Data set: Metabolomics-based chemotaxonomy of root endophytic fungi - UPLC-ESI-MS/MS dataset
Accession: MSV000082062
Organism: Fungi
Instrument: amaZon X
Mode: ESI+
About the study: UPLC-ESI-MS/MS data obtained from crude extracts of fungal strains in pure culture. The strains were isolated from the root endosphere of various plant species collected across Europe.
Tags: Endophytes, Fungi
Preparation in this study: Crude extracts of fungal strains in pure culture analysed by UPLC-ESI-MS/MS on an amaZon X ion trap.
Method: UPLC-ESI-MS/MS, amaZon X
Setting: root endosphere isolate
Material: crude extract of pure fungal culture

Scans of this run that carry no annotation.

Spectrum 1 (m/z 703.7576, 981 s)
263.1783 → 218
350.2230 → 942
368.0500 → 346
374.4283 → 207
419.2089 → 365
420.0269 → 320
477.2602 → 241
478.1791 → 202
478.5264 → 185
517.3344 → 163
569.3829 → 790
570.2260 → 151
576.7716 → 154
577.2438 → 999
578.2557 → 365
578.4299 → 234
642.3032 → 189
674.2725 → 266
684.4297 → 348
687.4678 → 194
701.7224 → 249
702.1179 → 322

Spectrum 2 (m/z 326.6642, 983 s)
184.0256 → 13
184.2303 → 39
185.1164 → 15
186.2270 → 999
241.1470 → 14
265.2407 → 27
269.0529 → 11
281.0222 → 12
283.3342 → 17
284.3026 → 15

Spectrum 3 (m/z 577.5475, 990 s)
254.8036 → 397
257.1825 → 487
265.0815 → 392
280.1675 → 333
285.1392 → 242
289.1590 → 296
298.1291 → 291
311.1044 → 304
317.2094 → 239
377.1779 → 248
389.1779 → 231
415.1798 → 401
416.2406 → 357
431.3621 → 247
439.1940 → 238
447.3982 → 300
540.6168 → 270
559.5227 → 352
560.4049 → 999
561.4041 → 347
567.6786 → 393
575.3398 → 556

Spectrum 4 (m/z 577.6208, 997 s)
200.9593 → 429
227.0844 → 265
263.1782 → 268
319.2023 → 671
328.2406 → 417
402.2433 → 284
425.3031 → 278
463.3481 → 517
464.1467 → 377
518.3796 → 399
532.1379 → 342
536.3655 → 278
541.1869 → 276
543.4081 → 359
555.8033 → 353
558.3705 → 478
558.6865 → 261
559.3046 → 505
559.6345 → 285
560.2241 → 447
560.4939 → 643
561.2297 → 999

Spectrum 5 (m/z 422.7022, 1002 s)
120.1374 → 22
134.1550 → 63
147.1299 → 10
148.1265 → 87
149.0767 → 16
162.1056 → 20
170.0304 → 17
176.1164 → 17
296.2279 → 35
322.2192 → 96
323.2413 → 49
336.2743 → 999
337.2817 → 281
338.2933 → 32
350.2560 → 89
351.2834 → 110
364.3734 → 35
365.3259 → 18
377.1241 → 16
378.3352 → 21

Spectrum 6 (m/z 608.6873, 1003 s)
325.1779 → 249
326.2093 → 370
327.0952 → 372
328.2404 → 445
354.8520 → 364
355.1381 → 539
438.2574 → 398
442.0216 → 297
455.2094 → 247
463.2926 → 358
463.5388 → 450
480.1471 → 516
504.0531 → 377
509.2651 → 384
519.3126 → 921
519.5175 → 307
547.4612 → 999
560.3966 → 362
563.4387 → 460
580.4922 → 358
588.8378 → 602
590.4297 → 252

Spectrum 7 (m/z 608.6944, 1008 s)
253.1468 → 213
277.1183 → 208
308.2407 → 250
312.2098 → 276
319.2078 → 250
327.2085 → 248
331.2404 → 284
352.2097 → 232
354.9351 → 419
355.1209 → 640
467.3879 → 195
493.3353 → 205
519.2748 → 193
526.4281 → 226
546.3967 → 229
547.4126 → 999
562.5024 → 227
571.2826 → 303
580.5845 → 206
585.2101 → 199
589.1161 → 244
589.7102 → 231

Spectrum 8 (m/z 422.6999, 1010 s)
134.0805 → 24
142.1132 → 15
148.1494 → 117
177.1054 → 14
195.0938 → 67
239.1092 → 29
296.3110 → 54
322.2805 → 124
323.2563 → 61
336.2540 → 999
337.2610 → 254
338.2734 → 19
350.2998 → 52
351.2670 → 86
352.3541 → 12
364.2907 → 28
365.3118 → 13
376.9280 → 27
377.2092 → 60
378.2644 → 26
379.1519 → 14
405.3384 → 15

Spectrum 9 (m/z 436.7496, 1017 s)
134.0937 → 439
135.1330 → 49
148.1859 → 113
149.1388 → 33
195.1711 → 87
296.1851 → 91
310.1429 → 52
322.2434 → 76
336.2328 → 519
337.2834 → 174
347.2585 → 37
350.2746 → 999
351.2997 → 425
352.3336 → 101
364.2655 → 107
365.2690 → 103
378.2856 → 39
391.2141 → 78
391.4796 → 34
408.4002 → 45
418.1879 → 42
418.4165 → 145

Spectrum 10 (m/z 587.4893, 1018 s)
281.2219 → 141
331.1271 → 192
373.1552 → 155
391.0843 → 110
393.2246 → 198
461.1395 → 159
474.2839 → 671
475.1953 → 308
476.1615 → 110
477.2677 → 104
507.2234 → 244
529.3132 → 99
530.3036 → 999
531.3448 → 458
541.1157 → 112
543.3519 → 144
567.5607 → 126
568.3030 → 103
568.7734 → 152
569.2700 → 110
570.2666 → 122
571.2175 → 244

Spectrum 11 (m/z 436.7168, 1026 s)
134.1507 → 278
148.1440 → 199
195.1252 → 110
296.2534 → 73
310.1461 → 56
322.2071 → 109
329.0841 → 29
336.2924 → 608
336.9797 → 31
337.2464 → 265
338.1716 → 77
350.2653 → 999
351.2632 → 428
352.2896 → 46
364.2926 → 91
365.3048 → 82
378.3658 → 58
389.1127 → 28
390.8387 → 24
391.2372 → 72
407.3261 → 40
420.2175 → 27

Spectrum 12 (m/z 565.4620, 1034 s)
215.0732 → 276
235.0785 → 396
244.0607 → 377
262.2255 → 336
294.2980 → 279
296.3500 → 348
309.1971 → 283
318.3159 → 234
338.2269 → 680
339.2890 → 296
340.0094 → 253
341.2056 → 258
420.5054 → 298
423.2469 → 257
519.3702 → 999
523.2540 → 316
525.1943 → 338
546.2281 → 273
546.5774 → 489
547.4175 → 941
548.4771 → 500
549.3403 → 515

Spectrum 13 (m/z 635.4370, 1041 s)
255.1528 → 191
311.1781 → 235
335.2166 → 273
339.2049 → 219
387.3083 → 207
445.1781 → 203
480.8685 → 183
496.8364 → 209
520.3344 → 198
554.9049 → 197
589.3906 → 189
591.3547 → 231
601.4452 → 229
607.3965 → 359
613.5750 → 307
615.4305 → 198
616.3893 → 309
617.2955 → 722
618.1190 → 274
618.4046 → 230
629.2404 → 189
633.4304 → 999

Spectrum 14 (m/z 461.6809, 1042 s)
181.1020 → 47
193.0385 → 42
195.0240 → 32
197.0442 → 71
235.0763 → 999
236.0496 → 197
263.0988 → 54
265.0089 → 40
275.0669 → 164
277.2256 → 46
301.0599 → 57
330.2469 → 33
333.1666 → 35
343.1665 → 50
385.2260 → 36
392.2540 → 40
392.7538 → 49
401.1954 → 39
411.1074 → 34
413.2585 → 33
415.0872 → 60
419.2230 → 50

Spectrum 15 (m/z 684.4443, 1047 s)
282.3237 → 43
355.0480 → 76
356.0273 → 17
358.9652 → 32
361.6784 → 17
426.3062 → 20
429.0320 → 343
430.0163 → 152
431.0697 → 27
456.3675 → 16
625.3966 → 17
630.5015 → 26
638.3754 → 20
639.3423 → 33
648.5765 → 115
649.6748 → 59
663.9871 → 24
664.7455 → 33
666.6258 → 999
667.5810 → 419
682.4161 → 29
682.6138 → 24

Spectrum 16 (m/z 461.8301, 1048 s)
169.0311 → 97
195.0652 → 84
197.1175 → 166
209.0798 → 64
223.0962 → 70
235.0714 → 999
236.0822 → 212
259.0515 → 54
261.1419 → 87
275.1635 → 171
301.0707 → 103
337.2760 → 57
343.2204 → 72
392.7284 → 52
393.2473 → 63
428.7140 → 87
431.2543 → 80
437.1180 → 63
440.6555 → 78
442.2480 → 69
453.8049 → 90
454.3124 → 56

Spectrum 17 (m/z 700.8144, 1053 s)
282.3072 → 34
357.2943 → 16
429.3023 → 62
430.2293 → 11
634.5424 → 29
646.6454 → 50
647.5889 → 16
664.6078 → 137
665.5662 → 75
681.5366 → 14
682.6595 → 999
683.5793 → 492
684.6619 → 20

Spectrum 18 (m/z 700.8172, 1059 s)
282.3211 → 41
300.3299 → 12
357.2816 → 14
429.3247 → 39
430.3534 → 10
442.4352 → 12
634.5897 → 16
646.6636 → 36
647.6183 → 30
664.6641 → 151
665.6053 → 76
682.6418 → 999
683.0331 → 13
683.5571 → 437
684.6041 → 30

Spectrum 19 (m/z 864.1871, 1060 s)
275.1646 → 186
297.1604 → 132
309.2017 → 241
337.1771 → 132
355.1853 → 999
356.1213 → 131
411.3459 → 144
533.4585 → 171
603.3951 → 130
643.3920 → 140
667.5248 → 161
669.3586 → 218
679.5147 → 138
738.4922 → 129
799.5377 → 405
807.5997 → 134
813.5881 → 685
814.6493 → 298
831.5824 → 519
832.5637 → 363
845.6129 → 579
846.5461 → 238

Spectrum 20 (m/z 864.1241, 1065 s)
309.0843 → 213
355.1817 → 999
399.1950 → 211
451.4017 → 252
493.3562 → 191
533.2743 → 274
587.4015 → 185
601.2946 → 225
667.5484 → 185
679.5456 → 284
680.4185 → 202
711.3908 → 249
767.5306 → 262
799.5549 → 435
813.4696 → 517
813.6774 → 256
814.4601 → 424
831.6179 → 705
832.5758 → 441
845.6251 → 774
846.4956 → 361
849.6569 → 182

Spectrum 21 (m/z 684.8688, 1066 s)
282.2865 → 41
283.2365 → 11
429.1111 → 20
430.0342 → 14
630.5413 → 14
648.6208 → 73
648.8379 → 16
649.6281 → 43
665.6495 → 20
666.6503 → 999
667.5735 → 443
668.6105 → 118

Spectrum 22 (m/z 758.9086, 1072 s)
305.1473 → 222
361.3343 → 212
429.1647 → 416
489.1898 → 214
503.0322 → 273
575.5693 → 679
588.1747 → 685
590.0847 → 243
603.6158 → 270
633.8348 → 213
667.2036 → 345
679.6164 → 250
698.3557 → 410
703.3970 → 224
705.7194 → 214
729.3968 → 416
739.0819 → 347
739.5518 → 999
740.5558 → 874
740.6861 → 289
741.0233 → 214
742.3039 → 317

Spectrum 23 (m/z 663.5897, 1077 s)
495.1577 → 68
495.3503 → 34
496.2162 → 64
523.6212 → 36
533.0919 → 32
543.2719 → 28
551.2671 → 631
551.8790 → 26
552.2177 → 228
553.2678 → 25
604.4983 → 31
605.0098 → 47
607.2884 → 999
608.2859 → 493
609.2938 → 74
613.9594 → 26
618.0834 → 42
644.3398 → 34
645.2834 → 33
646.5816 → 32
647.2873 → 83
648.2921 → 62

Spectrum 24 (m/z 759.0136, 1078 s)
468.3238 → 112
482.9281 → 149
498.3063 → 124
575.4742 → 999
587.8397 → 164
589.2056 → 108
601.0540 → 102
657.9313 → 135
659.0076 → 158
660.5233 → 139
662.2098 → 132
670.4622 → 120
690.9293 → 197
704.6072 → 165
712.9282 → 105
714.3706 → 100
716.4037 → 130
735.9914 → 106
739.5019 → 211
740.1815 → 101
747.6781 → 211
757.4020 → 213

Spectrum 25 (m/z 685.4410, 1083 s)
230.1332 → 22
355.0568 → 33
361.9165 → 23
427.2230 → 32
429.0756 → 31
431.0217 → 31
455.1560 → 18
598.2412 → 19
613.4127 → 28
630.3138 → 18
630.7544 → 26
648.6046 → 103
649.4755 → 19
654.4594 → 19
655.3377 → 25
660.4081 → 22
665.6101 → 61
666.6430 → 999
667.5686 → 375
667.9709 → 35
668.5837 → 149
668.7479 → 61

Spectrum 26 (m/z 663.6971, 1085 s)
337.2410 → 32
415.2185 → 38
481.7411 → 33
489.7479 → 36
491.4113 → 37
495.2013 → 160
523.6252 → 53
551.2794 → 621
552.2567 → 247
553.2006 → 69
564.8333 → 62
570.9244 → 45
571.8969 → 34
607.3340 → 999
608.3319 → 370
609.3060 → 50
617.6064 → 57
618.9348 → 32
640.7437 → 37
644.3964 → 36
647.3605 → 134
648.4061 → 32

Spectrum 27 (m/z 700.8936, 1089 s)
264.2918 → 14
424.3023 → 18
430.1532 → 17
443.3033 → 34
609.0052 → 28
635.3743 → 15
641.5532 → 17
646.5714 → 28
646.7834 → 21
647.4664 → 15
651.3970 → 14
653.0011 → 14
653.6863 → 16
664.5872 → 102
665.5704 → 55
670.9399 → 23
671.3690 → 13
682.5830 → 999
683.2178 → 19
683.5724 → 521
684.5198 → 120
693.4904 → 16

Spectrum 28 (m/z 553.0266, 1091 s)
289.8928 → 110
326.2234 → 166
361.8846 → 999
362.9035 → 131
453.3418 → 121
453.9957 → 107
455.1888 → 799
490.5999 → 178
491.1147 → 222
491.4088 → 202
491.8865 → 200
492.4111 → 140
492.9716 → 175
493.9029 → 177
494.5230 → 263
495.1057 → 344
506.2756 → 135
516.3976 → 129
518.4156 → 169
523.1205 → 173
523.6550 → 282
530.8350 → 113

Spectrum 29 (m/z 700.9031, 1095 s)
282.2864 → 102
354.9919 → 32
429.1639 → 29
442.2956 → 28
494.2759 → 31
608.9241 → 31
619.3691 → 28
642.5835 → 36
646.5413 → 41
647.5663 → 32
650.7012 → 45
656.2510 → 46
659.9100 → 26
664.5890 → 125
665.5669 → 53
666.3930 → 24
669.3656 → 30
673.2097 → 24
682.5727 → 999
682.7203 → 178
683.6299 → 719
684.6394 → 92

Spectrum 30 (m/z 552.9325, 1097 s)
326.2199 → 106
361.8742 → 999
362.8638 → 177
453.1780 → 103
455.1991 → 268
472.7626 → 124
475.1319 → 181
479.5527 → 146
490.4632 → 155
492.1960 → 203
492.7089 → 364
493.8582 → 108
494.1599 → 100
494.4434 → 94
495.0281 → 134
495.3600 → 98
496.2530 → 106
498.2318 → 109
507.0571 → 95
512.9329 → 114
523.1525 → 170
523.4744 → 113

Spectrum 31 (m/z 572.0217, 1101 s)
269.0851 → 483
410.4055 → 845
472.1779 → 439
473.1666 → 617
479.1376 → 689
487.2372 → 715
494.4305 → 705
507.1382 → 489
509.6203 → 412
512.7435 → 947
513.4519 → 561
525.1177 → 533
526.2338 → 809
528.0901 → 961
531.4126 → 443
531.9095 → 441
532.3837 → 443
534.3885 → 716
536.8251 → 691
548.2089 → 639
552.8686 → 999
554.9222 → 948

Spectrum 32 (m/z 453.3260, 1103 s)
228.2769 → 260
307.0530 → 170
308.0438 → 211
328.7515 → 167
338.1625 → 999
339.1642 → 255
365.2424 → 234
395.0258 → 211
411.1940 → 185
411.8358 → 262
412.2708 → 209
422.4296 → 272
427.0164 → 468
428.1638 → 172
428.4760 → 252
430.1954 → 231
431.1745 → 214
432.2864 → 168
433.4163 → 232
436.1946 → 260
436.6895 → 210
443.1469 → 177

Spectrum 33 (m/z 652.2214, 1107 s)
244.0788 → 176
410.1695 → 62
440.1406 → 174
441.2561 → 91
475.2582 → 51
552.7249 → 999
553.7060 → 210
571.2411 → 56
571.7186 → 85
572.8668 → 50
573.5889 → 89
575.0540 → 77
577.3459 → 62
583.7406 → 72
592.2693 → 51
613.9731 → 48
624.7189 → 67
628.4280 → 56
635.1910 → 100
638.0313 → 91
638.4264 → 70
638.5883 → 59

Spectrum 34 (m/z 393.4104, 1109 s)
209.2093 → 218
211.0531 → 166
214.1308 → 222
249.1224 → 349
251.1791 → 741
267.0815 → 289
268.1902 → 999
269.1439 → 695
291.3036 → 171
293.0747 → 250
311.3332 → 165
322.2510 → 294
335.1783 → 393
336.1552 → 279
351.0196 → 187
352.1649 → 325
375.0308 → 165
375.2670 → 188
376.3597 → 326
377.3096 → 223
377.8979 → 182
379.1567 → 185

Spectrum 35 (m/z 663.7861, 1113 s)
188.2411 → 50
475.0260 → 46
492.7441 → 31
495.2479 → 103
549.1494 → 47
550.7338 → 50
551.2796 → 545
552.2255 → 197
552.3282 → 50
569.8517 → 42
606.2434 → 33
607.3369 → 999
608.3207 → 298
609.4073 → 83
623.3978 → 31
634.9902 → 33
643.4631 → 37
647.3552 → 62
648.3483 → 31
653.7725 → 44
661.7728 → 31
663.7820 → 47

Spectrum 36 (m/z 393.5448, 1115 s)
134.0016 → 126
182.9297 → 90
199.1451 → 92
200.9906 → 92
215.1152 → 109
227.2092 → 123
235.0152 → 103
237.1128 → 101
250.0998 → 202
251.1649 → 248
265.1782 → 91
267.0962 → 234
268.0977 → 999
269.1712 → 329
270.1283 → 108
299.3658 → 119
309.1362 → 212
335.0602 → 162
335.2398 → 189
375.1972 → 156
376.2898 → 263
377.3047 → 364

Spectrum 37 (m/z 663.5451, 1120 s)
253.9281 → 42
493.7516 → 53
495.1641 → 118
496.1776 → 64
500.9286 → 56
550.3718 → 75
551.2592 → 671
552.2789 → 206
605.6956 → 60
607.3420 → 999
607.8495 → 88
608.3098 → 569
609.3331 → 93
615.9299 → 50
619.0006 → 41
622.6861 → 73
629.8347 → 118
633.7743 → 50
641.9598 → 45
647.4173 → 127
648.3652 → 51
655.9036 → 49

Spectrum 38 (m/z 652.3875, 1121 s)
244.1026 → 769
245.1665 → 122
308.1155 → 102
428.9598 → 121
440.2057 → 560
441.3033 → 374
495.3415 → 105
496.1158 → 107
552.6558 → 999
553.1790 → 106
553.6620 → 105
571.4016 → 105
571.9457 → 130
575.9345 → 140
579.2200 → 111
584.1855 → 142
592.3338 → 229
602.8342 → 123
629.4512 → 110
630.7255 → 146
635.1985 → 140
637.6510 → 152

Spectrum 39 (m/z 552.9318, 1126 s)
239.1781 → 183
244.0844 → 302
245.2602 → 248
361.9041 → 999
363.9286 → 200
369.9287 → 206
455.0976 → 285
470.8343 → 315
481.5236 → 397
492.0199 → 284
492.2262 → 380
494.2065 → 550
495.3963 → 225
496.4849 → 278
506.3606 → 237
506.7528 → 335
510.5221 → 331
523.3056 → 439
523.6906 → 277
524.9420 → 219
532.3397 → 333
534.1484 → 243

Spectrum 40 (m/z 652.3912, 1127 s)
244.0517 → 416
245.1057 → 125
440.1513 → 473
552.7170 → 999
553.6616 → 304
571.1143 → 142
572.4044 → 125
572.7177 → 128
573.8883 → 109
574.3377 → 107
577.5227 → 106
592.2357 → 327
594.6893 → 152
605.6094 → 132
605.9320 → 148
610.7743 → 152
628.7546 → 103
630.5227 → 143
631.4631 → 129
634.0659 → 144
635.1155 → 103
647.4915 → 133

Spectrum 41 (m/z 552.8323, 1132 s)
244.0880 → 670
326.1539 → 999
327.1781 → 430
361.8873 → 285
392.1155 → 283
455.1823 → 639
469.2382 → 261
471.6805 → 462
473.8562 → 626
479.0219 → 310
487.9938 → 259
489.1816 → 392
490.9991 → 307
491.4915 → 393
493.0841 → 369
494.2657 → 579
497.1186 → 637
505.6830 → 555
506.8982 → 405
518.3054 → 383
523.4292 → 515
542.5862 → 283

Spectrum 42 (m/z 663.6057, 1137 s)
334.1652 → 184
337.0531 → 54
385.4134 → 56
473.0140 → 78
493.0254 → 77
495.2218 → 254
551.0596 → 226
551.2863 → 313
552.2667 → 169
569.8442 → 75
591.3972 → 46
596.0924 → 66
600.5221 → 57
603.9884 → 59
605.5854 → 63
607.3274 → 999
608.3047 → 370
616.0863 → 82
618.6902 → 49
644.5195 → 70
648.2958 → 118
661.6451 → 58

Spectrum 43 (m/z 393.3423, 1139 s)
123.0843 → 111
161.0529 → 71
211.1283 → 133
216.8689 → 96
218.2091 → 71
244.0479 → 107
251.2969 → 190
252.1873 → 75
267.1218 → 328
268.1583 → 999
269.2092 → 382
292.2406 → 68
293.2405 → 97
306.2140 → 116
322.1496 → 124
335.1436 → 201
366.1160 → 126
374.0627 → 92
375.2574 → 139
376.2669 → 450
377.2007 → 124
380.4596 → 106

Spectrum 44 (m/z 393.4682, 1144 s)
144.1157 → 97
169.0797 → 41
177.2095 → 144
225.0533 → 58
228.9906 → 52
239.1783 → 67
249.0420 → 113
251.2457 → 174
253.0522 → 40
255.2250 → 184
267.1154 → 142
268.1021 → 999
269.1505 → 144
275.1780 → 140
281.0843 → 66
283.3020 → 34
295.1780 → 58
310.1781 → 94
311.2079 → 42
348.0533 → 62
350.3967 → 134
372.9933 → 38

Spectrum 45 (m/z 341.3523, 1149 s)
109.1468 → 692
145.1848 → 881
159.0790 → 66
163.0332 → 319
186.9906 → 297
247.3073 → 999
261.1299 → 210
267.1146 → 143
285.1469 → 346

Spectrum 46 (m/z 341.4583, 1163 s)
103.0845 → 678
123.1577 → 744
127.1457 → 279
135.0750 → 49
254.0333 → 813
267.2390 → 382
285.2718 → 999
